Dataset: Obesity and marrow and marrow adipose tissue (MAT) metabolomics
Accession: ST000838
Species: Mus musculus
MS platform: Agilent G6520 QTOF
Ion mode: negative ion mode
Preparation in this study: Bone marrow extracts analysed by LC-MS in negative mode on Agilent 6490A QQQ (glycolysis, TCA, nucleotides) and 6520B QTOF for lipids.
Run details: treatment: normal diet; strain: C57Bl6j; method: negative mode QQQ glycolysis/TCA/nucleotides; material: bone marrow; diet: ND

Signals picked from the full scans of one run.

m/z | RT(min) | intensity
135.031 | 9.75 | 1.5e4
181.967 | 9.77 | 8.6e3
437.076 | 9.90 | 6.0e3
173.105 | 9.90 | 5.3e3
245.044 | 9.95 | 1.4e4
195.053 | 9.98 | 7.3e3
352.864 | 10.05 | 6.6e3
294.905 | 10.05 | 5.5e3
246.899 | 10.07 | 9.4e3
286.893 | 10.07 | 6.5e3
188.940 | 10.10 | 1.2e4
392.858 | 10.12 | 5.1e3
228.933 | 10.13 | 6.5e3
336.062 | 10.13 | 5.8e3
124.008 | 10.18 | 2.1e4
143.000 | 10.27 | 5.9e3
226.998 | 10.28 | 7.5e3
115.004 | 10.30 | 8.9e3
175.026 | 10.32 | 1.2e5
173.009 | 10.32 | 1.3e4
208.986 | 10.32 | 5.0e3
151.027 | 10.33 | 1.4e5
325.043 | 10.35 | 5.2e3
669.462 | 10.37 | 5.8e3
255.234 | 10.40 | 1.2e4
111.020 | 10.57 | 4.9e3
287.053 | 10.60 | 6.7e3
180.927 | 10.60 | 5.2e3
304.858 | 10.81 | 5.6e3
238.887 | 10.93 | 5.9e3
122.968 | 11.01 | 5.5e3
198.893 | 11.03 | 5.7e3
258.850 | 11.16 | 5.2e3
256.853 | 11.24 | 5.4e3
283.266 | 11.48 | 9.1e3
193.037 | 11.58 | 5.9e3
167.022 | 11.63 | 1.3e5
224.981 | 11.63 | 8.1e3
335.051 | 11.64 | 9.8e3
189.003 | 11.64 | 7.4e3
